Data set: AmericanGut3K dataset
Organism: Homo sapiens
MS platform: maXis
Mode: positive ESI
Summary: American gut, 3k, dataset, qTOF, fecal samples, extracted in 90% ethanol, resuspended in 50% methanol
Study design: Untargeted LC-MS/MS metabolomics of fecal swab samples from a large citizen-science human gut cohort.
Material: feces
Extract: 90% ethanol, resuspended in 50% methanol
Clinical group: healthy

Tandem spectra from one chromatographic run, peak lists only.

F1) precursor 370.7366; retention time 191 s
80.0549	11
89.0598	85
102.0668	6
124.0808	12
131.0719	6
133.0849	100
134.0898	8
144.0788	16
155.0990	20
166.0898	11
168.1104	3
177.1123	50
188.1043	8
199.1243	11
210.1129	5
221.1371	21
232.1301	3
243.1485	11
265.1632	5
362.2200	7
362.7186	5
369.1791	18

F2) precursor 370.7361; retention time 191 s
87.0431	3
89.0604	100
90.0627	5
111.0736	4
124.0803	9
133.0847	68
134.0873	3
144.0784	21
155.1001	6
166.0904	16
177.1116	38
178.1151	6
188.1087	6
199.1262	14
210.1131	4
221.1412	11
243.1522	5
265.1645	4
340.2069	3
349.0063	5
362.2246	12
362.7263	4

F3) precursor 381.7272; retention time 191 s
89.0592	100
133.0856	89
134.0928	7
144.0764	85
155.0979	11
166.0902	89
177.1118	36
188.1046	59
189.0457	11
207.0551	17
210.1157	23
221.1391	11
232.1294	26
251.0756	8
254.1432	40
277.1002	11
351.1997	11
359.1805	20
362.7256	19
373.2138	59
373.7190	9
374.2154	7

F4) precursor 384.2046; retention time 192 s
89.0602	10
133.0853	3
144.0772	4
166.0903	4
177.1128	4
188.1021	3
199.1285	2
210.1120	2
218.1034	2
245.9312	1
277.0829	1
285.1405	1
320.3605	1
359.6920	2
360.6775	1
365.1550	2
367.8453	1
373.2068	2
375.2034	3
381.6976	6
382.2033	2
384.2062	100

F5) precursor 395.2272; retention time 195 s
89.0596	100
102.0676	6
124.0772	4
131.0700	8
133.0858	79
144.0765	40
146.0959	4
155.0963	6
166.0900	32
177.1121	38
178.1124	4
188.1024	26
199.1297	4
210.1163	26
221.1401	10
232.1285	9
254.1382	7
265.1679	5
283.1842	4
373.2113	4
393.2064	5
395.2273	10

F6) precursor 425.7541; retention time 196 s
87.0453	9
89.0601	100
102.0664	9
133.0856	85
144.0764	40
166.0893	48
177.1131	50
188.1013	27
199.1282	12
210.1126	20
221.1394	22
232.1333	27
251.0757	15
254.1434	13
265.1672	10
276.1614	9
298.1720	9
365.1510	10
403.2058	9
407.7560	10
417.2454	53
417.7402	9

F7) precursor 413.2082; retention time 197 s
89.0606	86
102.0672	22
117.0902	21
124.0818	13
133.0848	100
155.0979	46
166.0916	13
175.0925	11
177.1139	73
188.1069	12
199.1250	27
206.0759	8
219.9957	8
221.1378	39
261.1352	13
309.1903	11
325.0806	11
384.2102	9
387.0827	10
406.2479	18
411.2020	14
413.2067	68

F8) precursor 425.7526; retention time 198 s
89.0608	59
102.0678	12
103.0370	14
133.0854	100
134.0868	13
144.0779	53
155.0974	17
166.0896	93
173.0794	12
177.1117	34
188.1022	54
210.1170	22
221.1403	17
232.1342	33
254.1407	23
261.1296	12
262.1256	14
276.1569	20
395.7361	12
417.2399	78
417.7343	14
418.2442	18

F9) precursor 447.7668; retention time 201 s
80.0581	17
89.0583	64
90.0628	13
103.0387	15
104.8510	12
133.0858	100
134.0889	10
144.0794	26
155.1083	12
166.0894	87
177.1113	62
188.0999	54
210.1177	29
232.1294	22
243.1494	23
254.1441	24
298.1790	13
306.1568	10
309.1924	11
320.0178	11
439.2596	49
439.7610	23

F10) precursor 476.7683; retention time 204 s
80.0531	23
89.0595	100
102.0673	20
103.0398	27
117.0961	21
124.0813	23
146.1015	22
153.0626	19
161.0972	21
173.0794	41
177.1155	28
188.1027	49
217.1061	26
225.9831	21
239.1250	35
250.1329	21
342.1423	22
360.2647	27
459.2711	20
468.2561	62
475.0921	24
476.7670	23

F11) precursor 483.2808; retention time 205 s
87.0449	10
89.0600	71
102.0671	5
133.0854	100
134.0894	5
144.0768	28
155.0995	7
166.0909	30
177.1126	44
178.1166	8
188.1052	22
199.1256	8
210.1155	23
221.1401	18
232.1301	16
243.1506	15
254.1446	11
265.1610	6
309.1912	5
472.2876	9
480.8029	7
481.2583	6

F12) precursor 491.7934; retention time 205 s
89.0597	100
133.0856	75
134.0895	11
144.0780	30
166.0917	43
175.0954	30
177.1111	62
188.1031	37
210.1147	28
218.0980	11
221.1385	12
232.1325	31
254.1440	37
276.1574	15
298.1713	14
437.2341	20
472.2902	12
480.8072	30
481.3048	11
483.2746	70
483.7816	41
491.7889	41

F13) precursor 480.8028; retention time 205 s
89.0607	69
117.0940	5
133.0861	100
144.0774	32
150.8439	5
155.1010	13
166.0907	32
177.1129	52
188.1039	30
199.1256	11
210.1144	11
221.1389	19
232.1285	14
243.1533	11
244.1530	5
254.1485	5
265.1631	8
276.1543	6
331.1700	6
428.2570	6
459.3027	5
479.2469	35

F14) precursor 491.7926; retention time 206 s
89.0590	100
133.0852	52
144.0794	15
166.0901	32
175.0956	11
177.1128	42
188.1023	45
189.0715	10
210.1182	23
232.1277	49
243.1542	12
254.1437	15
265.1631	13
276.1540	29
304.1609	10
339.7200	11
441.5367	13
453.2376	11
472.2982	20
483.2805	59
483.7820	25
491.7994	26

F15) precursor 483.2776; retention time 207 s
89.0590	100
90.0636	10
91.0643	7
103.0749	9
130.1019	7
131.0666	10
133.0859	68
134.0933	20
144.0776	17
155.0970	15
166.0892	48
177.1117	46
188.1042	27
199.1281	15
210.1175	14
221.1389	30
232.1281	20
243.1620	9
254.1430	15
299.1790	7
438.2464	7
461.2708	7

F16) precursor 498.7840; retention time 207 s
89.0606	64
103.0412	15
133.0870	100
166.0880	28
173.0889	18
175.0923	18
177.1139	32
188.1038	25
195.0920	14
199.1236	27
210.1159	24
221.1466	18
232.1312	17
243.1460	13
254.1496	46
272.1476	18
370.1718	16
445.7223	13
481.2592	18
487.7829	20
490.2704	72
497.1999	15

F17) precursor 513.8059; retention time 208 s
89.0606	90
133.0857	100
134.0883	14
144.0764	32
155.0996	11
166.0904	31
177.1111	50
188.1015	30
210.1175	37
221.1366	53
232.1298	37
243.1543	13
254.1447	24
265.1624	14
276.1568	15
283.1727	11
494.2988	10
502.8165	20
503.3186	24
505.2928	76
505.7981	53
506.3061	15

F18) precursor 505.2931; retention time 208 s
87.0451	7
89.0592	100
117.0926	10
124.0816	9
131.0697	9
133.0849	99
134.0900	11
144.0749	26
166.0896	41
177.1125	47
188.1039	34
199.1229	15
210.1178	21
221.1351	22
232.1304	22
254.1411	19
283.1789	5
295.6911	6
494.8130	5
502.2697	5
503.3108	12
505.2890	10

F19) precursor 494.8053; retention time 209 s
87.0450	9
89.0583	65
97.1111	7
102.0674	31
111.0713	6
124.0806	25
126.0912	8
133.0863	100
134.0874	11
146.0933	17
155.0989	26
164.1028	7
177.1116	83
199.1273	40
221.1385	24
222.1449	9
223.1609	8
243.1510	18
265.1662	9
374.0911	7
417.1872	7
446.2221	7

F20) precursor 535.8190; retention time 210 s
89.0606	79
133.0865	92
144.0768	27
166.0931	46
177.1164	33
188.1042	45
210.1174	58
221.1381	27
232.1291	27
276.1566	19
309.1420	12
321.1807	16
331.1721	13
516.2822	12
516.8177	15
524.8290	14
525.3301	12
527.3029	100
527.8081	49
528.3218	18
528.8236	17
535.8145	67

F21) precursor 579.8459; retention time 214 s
89.0595	74
133.0869	83
144.0736	12
166.0906	43
177.1098	48
188.1019	21
193.0516	12
199.1251	12
210.1185	21
221.1391	29
232.1256	14
254.1420	23
276.1564	13
309.1877	13
342.2043	14
430.2516	13
549.3290	12
568.8603	17
571.3271	88
571.8313	34
577.8624	15
579.8386	100

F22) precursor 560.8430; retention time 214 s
80.0553	9
87.0427	5
89.0597	82
102.0669	23
103.0399	6
107.0676	6
117.0894	6
124.0808	17
133.0854	100
134.0881	6
155.0987	32
166.0904	6
175.0952	8
177.1117	57
199.1253	29
221.1387	43
243.1539	11
265.1622	11
276.1522	5
283.1723	9
558.3373	9
559.3327	7

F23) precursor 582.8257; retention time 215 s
89.0600	18
133.0855	23
166.0916	8
177.1133	16
188.1022	5
210.1127	7
221.1386	3
222.1408	4
232.1227	7
254.1395	4
298.1692	5
347.1653	5
549.3157	4
571.3386	15
571.8369	16
572.3345	4
579.3257	7
579.8509	22
580.3563	4
580.8253	6
580.8880	4
582.8261	100

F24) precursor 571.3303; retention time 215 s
80.0553	7
89.0593	49
117.0892	6
124.0829	7
133.0852	100
134.0885	10
144.0777	22
164.1055	6
166.0878	12
177.1121	15
178.1154	9
188.1022	35
199.1251	14
210.1203	13
232.1280	20
252.1565	6
254.1390	9
298.1717	7
353.2229	6
560.3395	9
567.8068	9
571.3287	7

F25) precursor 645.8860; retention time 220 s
87.0457	11
89.0610	25
133.0860	57
144.0764	16
166.0905	13
175.0999	8
177.1087	15
188.1024	15
198.1190	7
210.1148	12
262.1242	13
275.1407	7
391.2030	7
461.2671	9
497.0115	7
634.8943	19
636.8857	7
637.3715	17
637.8767	30
643.9221	9
644.0074	27
645.8863	100

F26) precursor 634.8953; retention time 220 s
87.0457	7
89.0601	63
90.0636	8
131.0745	8
133.0856	100
134.0912	10
144.0754	8
166.0925	8
177.1120	35
178.1149	8
188.1034	14
199.1243	9
210.1151	8
221.1389	21
232.1343	11
243.1509	21
254.1480	9
276.1506	16
295.6877	12
298.1639	9
633.3423	65
634.9018	16

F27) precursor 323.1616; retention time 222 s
119.0882	4
120.0799	4
123.0823	5
182.9561	4
187.1254	4
198.9682	4
218.1263	4
238.1281	4
244.0431	3
249.1869	3
252.0498	4
253.9113	4
259.8972	3
267.1577	6
269.1450	3
270.0427	4
280.0271	3
283.1814	5
300.0976	5
320.3058	3
321.1645	3
323.1621	100

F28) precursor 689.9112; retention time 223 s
87.0427	16
89.0604	80
102.0673	22
133.0875	46
177.1140	28
179.1038	17
201.1288	22
210.1233	23
240.1125	17
518.7664	17
602.0276	22
607.8864	17
678.9238	21
679.9196	26
681.3949	33
681.8947	16
682.2137	15
685.3724	13
686.3483	14
687.4351	40
687.9231	17
689.9145	100

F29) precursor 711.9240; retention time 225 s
89.0602	12
133.0854	23
144.0775	6
155.0988	6
166.0861	8
177.1097	20
179.0197	7
261.1330	7
265.1646	7
276.1551	8
287.1466	6
615.3853	7
638.3699	6
651.7042	6
701.4461	8
701.9371	10
702.3884	7
703.9314	9
704.4341	8
709.4732	11
709.9449	19
711.9274	100

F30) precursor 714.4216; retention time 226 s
89.0592	65
102.0646	15
133.0856	100
144.0751	14
166.0759	14
177.1105	72
186.0791	17
199.1248	35
200.1063	17
243.1568	14
287.1888	19
297.8135	15
310.1860	14
353.2218	19
509.9179	18
583.3381	15
689.9158	14
703.4060	15
703.8953	14
711.4174	14
711.9224	32
712.4279	39

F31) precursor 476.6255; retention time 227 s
80.0560	14
87.0436	21
89.0607	76
102.0702	8
105.0299	5
107.0725	9
115.0721	5
124.0423	5
124.0814	35
133.0868	100
134.0878	9
144.0781	6
146.0940	47
155.0987	31
175.0969	7
177.1102	48
199.1284	11
210.1152	6
221.1364	11
254.1362	9
284.1813	7
416.2574	5

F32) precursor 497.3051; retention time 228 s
80.0550	17
89.0606	73
90.0630	13
117.0889	15
124.0793	13
133.0855	100
146.0897	18
155.0986	21
166.0874	13
175.0911	18
177.1115	61
188.1041	37
199.1267	38
211.1248	12
215.1260	76
221.1384	18
232.1385	15
254.1458	13
265.1573	21
298.1593	13
472.2909	19
479.2994	14

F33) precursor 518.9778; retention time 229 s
89.0597	92
131.0699	20
133.0842	100
144.0772	22
146.0920	16
166.0939	54
175.0945	21
177.1125	15
189.7715	22
193.1192	16
199.1225	16
218.1186	15
221.1370	24
232.1295	19
254.1337	17
263.1387	22
276.1530	15
283.1781	16
402.2393	16
416.2476	20
423.6711	17
499.2846	15

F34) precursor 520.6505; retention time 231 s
80.0537	29
87.0417	12
89.0608	100
90.0623	16
102.0677	56
111.0744	23
124.0827	11
133.0870	68
137.0641	8
146.0948	17
155.0995	15
166.0905	10
168.1050	15
173.0750	10
175.0990	11
177.1121	59
199.1253	23
210.1122	11
221.1384	31
239.1665	7
283.1802	10
459.2703	10

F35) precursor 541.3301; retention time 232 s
89.0600	56
102.0680	26
124.0813	29
129.0889	18
131.0726	15
133.0853	100
144.0765	37
146.0910	21
166.0886	15
175.0973	14
177.1127	78
188.1042	20
199.1262	29
215.1297	61
221.1370	22
232.1329	19
264.1534	14
281.1716	14
347.2068	13
391.2353	14
523.3120	14
525.2999	22

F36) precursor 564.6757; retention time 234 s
87.0488	12
89.0605	100
102.0672	37
111.0736	14
124.0814	31
133.0851	97
146.0944	29
155.0975	54
164.0983	12
168.1072	32
175.0916	18
177.1105	83
178.1177	13
199.1261	29
210.1147	16
221.1301	21
243.1543	28
308.1797	10
362.7364	10
489.2413	10
561.2371	13
561.9686	25

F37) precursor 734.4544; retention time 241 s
142.9477	10
177.1112	18
215.1303	100
216.1377	17
222.1562	9
233.9685	9
249.1398	10
259.1580	13
281.1492	10
303.1804	12
347.2106	35
377.1103	14
391.2458	10
437.1087	10
505.2433	10
517.2973	10
569.3601	13
577.1376	10
673.5794	10
703.4006	16
731.4183	10
734.4578	57

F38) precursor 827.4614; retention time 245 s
81.0307	7
81.0721	10
96.0345	7
157.1038	7
161.1261	9
169.0840	6
171.1234	6
215.1255	12
218.1036	11
317.1733	7
317.6764	7
343.2105	7
364.9985	6
391.2443	7
404.7801	6
445.0759	7
562.3276	7
773.4186	7
788.4438	7
810.9065	9
824.5116	11
827.4675	100

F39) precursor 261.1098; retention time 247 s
76.9299	96
79.0209	96
88.0799	85
123.1151	62
143.8544	100
211.8603	100
214.2148	81
243.1390	89

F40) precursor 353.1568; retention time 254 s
105.0433	9
121.0676	9
135.0358	9
149.0096	8
151.1124	33
177.1113	9
193.0827	8
203.9745	10
233.1081	10
245.9414	8
246.0436	10
266.9293	8
268.9834	8
284.0134	8
286.0608	8
293.1250	8
293.1446	7
295.1678	17
307.1354	8
328.8970	8
333.2034	10
353.1598	100

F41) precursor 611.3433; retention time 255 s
89.0612	18
150.0896	37
158.1097	10
168.1006	79
169.1040	34
210.1160	11
233.1709	15
251.1148	11
263.0104	10
275.1794	33
276.1766	17
277.1524	22
293.1842	100
294.1906	22
297.1611	10
323.1562	11
413.2003	10
478.4394	11
531.0331	11
534.2903	11
609.0626	10
611.3481	51

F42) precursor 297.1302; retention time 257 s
93.0763	4
95.0862	7
105.0298	6
113.0960	7
136.0461	6
142.0229	6
147.0645	6
155.1093	7
168.9399	6
186.9960	6
235.1056	7
235.1386	8
237.1124	18
275.0494	7
278.2378	6
279.0284	5
293.0460	4
295.1492	11
297.1341	100

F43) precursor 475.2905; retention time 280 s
95.0843	5
119.0850	5
120.0835	5
135.1138	10
140.0861	5
149.0200	4
188.1469	4
220.9160	9
262.0272	4
281.0742	6
330.1528	6
369.6778	6
413.2036	5
413.9725	4
429.2888	6
444.1484	6
457.3310	7
458.3029	5
472.3093	5
473.2536	8
473.5756	6
475.2911	100

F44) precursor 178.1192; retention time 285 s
91.0554	10
92.9684	7
101.0069	10
119.0482	22
149.9368	8
154.0799	13
161.1291	14
163.0294	5
167.0257	6
178.1218	100

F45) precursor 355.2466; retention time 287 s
78.0044	6
84.0819	5
119.0798	7
120.0863	5
121.0994	6
123.1177	5
151.1131	3
178.1335	7
189.1543	4
197.0475	5
203.0267	4
228.8923	4
263.1674	5
295.2826	5
313.1748	7
322.0149	10
339.2348	4
355.2472	100

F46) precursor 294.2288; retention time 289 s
99.0386	6
119.0827	9
121.1027	10
170.7935	5
171.1093	4
171.1379	100
172.1389	7
182.9085	5
193.1414	7
195.0163	6
199.1534	8
228.8848	10
235.1292	6
254.9126	7
260.0366	4
270.0862	8
270.9836	5
279.0354	7

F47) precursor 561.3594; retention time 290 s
118.0870	5
151.0788	6
161.1311	4
177.1172	4
179.1471	6
197.1612	6
202.1177	5
210.1174	5
232.1266	5
263.1917	6
318.9973	6
341.0215	4
385.2032	5
421.1984	5
443.7802	5
451.2518	5
480.4857	5
492.1377	8
502.3057	5
551.8248	4
559.6555	5
561.3643	100

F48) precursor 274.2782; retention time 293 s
105.0715	75
106.0856	97
129.0710	100
135.0412	50
144.0385	72
200.2032	72
202.8765	81
248.1525	64
250.9431	75

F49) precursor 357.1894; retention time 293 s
153.0368	3
171.0432	2
171.1315	3
175.1505	5
187.0625	4
200.9393	2
227.1243	2
234.0993	3
237.8401	4
240.9864	3
246.9256	3
247.2408	3
250.1249	3
264.8958	3
266.8561	3
272.9901	3
299.1324	2
300.9829	3
314.2924	3
331.2200	2
355.2428	3
357.1866	100

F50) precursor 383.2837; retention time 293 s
96.0577	1
121.0605	1
121.1028	2
133.0856	2
159.0098	1
171.1382	100
172.1410	11
173.1464	2
203.1467	1
299.0933	1
360.0256	1
365.2529	5
365.2904	1
366.2560	5
381.1875	3

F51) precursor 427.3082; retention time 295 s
89.0605	2
107.0746	1
127.1100	2
133.0850	3
171.1374	100
172.1407	14
177.1123	1
303.2198	2
340.2226	1
409.2813	12
410.2874	6
425.2194	2
427.3107	3

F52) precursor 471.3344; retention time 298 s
89.0565	3
125.0001	2
133.0858	2
134.0923	4
145.0525	1
171.1384	100
172.1420	16
173.1409	1
178.1202	3
207.0035	1
221.1421	1
331.1703	1
349.1576	1
401.1431	1
445.3069	1
453.2622	1
453.3055	18
454.3076	5
455.3093	1
456.3260	1
468.2256	2
471.3298	2

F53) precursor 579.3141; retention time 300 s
107.0877	5
135.1131	5
171.1413	6
177.1079	6
281.1873	8
291.0880	6
294.1287	5
299.1959	7
323.1864	7
355.1102	6
379.2111	7
407.1562	6
407.1863	10
483.2846	6
488.4012	9
501.2131	6
547.0391	8
562.3324	5
577.2596	5
577.3163	41
577.3608	12
579.3115	100

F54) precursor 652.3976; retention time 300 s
507.2791	4
649.3044	2
649.4564	2
652.3960	100

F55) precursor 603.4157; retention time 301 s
89.0597	4
100.0824	1
117.0921	3
118.0937	3
133.0870	6
145.0481	2
159.1137	1
171.1382	100
172.1417	11
173.1438	2
177.1233	1
221.1425	2
303.2160	2
416.8418	1
463.2442	2
541.3572	2
585.3879	21
586.3452	3
586.4014	3
587.3867	2
601.3247	1
603.4161	10

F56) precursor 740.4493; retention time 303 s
89.0627	1
117.0801	1
147.0653	1
172.1408	3
213.1655	1
225.0660	1
233.0236	1
250.1484	2
257.1002	1
344.1355	2
453.2026	1
595.3365	3
596.3314	2
670.9089	1
690.5185	1
740.4495	100

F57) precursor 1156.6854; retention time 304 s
159.1169	15
209.1346	13
212.1677	20
232.0983	11
312.1740	11
369.2516	11
425.2353	32
433.0816	12
443.2552	24
476.3113	13
488.2659	23
538.3193	25
539.2993	12
539.3404	21
556.3240	11
583.3466	11
601.3507	38
669.4208	22
670.4156	16
945.5228	31
1138.6599	11
1156.6747	100

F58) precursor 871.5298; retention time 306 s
154.9826	9
179.1501	8
215.0919	9
259.1427	7
265.1517	7
283.1320	7
330.1142	8
381.1438	10
381.2392	7
482.7886	9
552.3799	9
555.2438	8
603.2512	8
617.2848	8
623.0874	8
625.0175	7
650.6263	7
750.3004	10
830.3076	11
833.9340	8
855.7097	11
871.5217	100

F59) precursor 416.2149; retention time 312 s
77.0387	2
85.0641	2
91.0539	2
93.0687	5
103.0402	2
112.0484	2
115.0560	1
119.0853	100
120.0903	14
121.0928	5
135.0795	16
136.0825	3
171.0108	1
221.1432	2
240.9843	2
281.1402	2
317.7527	1
380.1649	2
381.2512	2
412.2177	1
414.3058	1
416.2134	4

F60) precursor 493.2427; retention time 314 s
125.0596	11
159.1082	13
172.1048	13
189.1248	11
190.1389	10
194.9988	9
197.1488	9
229.0006	9
280.1369	17
330.1490	11
360.2264	9
361.0493	10
427.1450	14
433.2224	12
435.2294	17
444.1429	13
446.1541	16
446.2042	12
472.2104	10
478.3360	9
491.2566	9
493.2464	100

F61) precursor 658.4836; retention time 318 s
115.0810	8
117.0909	100
118.0984	7
175.1348	51
231.1541	11
233.1718	14
234.1695	12
291.2171	14
343.1314	15
343.1942	7
349.2565	14
362.1482	6
415.2523	5
417.2715	6
523.3784	7
535.3075	6
600.7564	8
630.7173	5
638.9172	6
639.3261	6
655.3315	6
658.4764	9

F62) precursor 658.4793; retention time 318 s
101.0984	5
115.0744	9
117.0899	100
118.0925	10
157.1158	5
175.1337	53
176.1338	5
231.1643	5
233.1735	20
251.1862	7
269.2034	5
291.2149	10
342.1680	5
349.0316	6
349.2311	8
357.1144	5
357.1500	12
392.1612	7
581.4369	6
655.3383	10
656.3008	5
658.4829	11

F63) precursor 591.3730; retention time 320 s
105.0605	8
115.0734	7
190.0460	7
211.1346	6
229.1637	7
233.1327	5
281.0385	6
281.1778	7
282.1619	6
301.0932	6
380.8859	6
395.2176	9
436.1161	9
445.2770	7
469.2990	5
474.2267	6
475.2245	8
535.2574	7
539.1427	7
545.3667	8
589.3586	22
591.3708	100
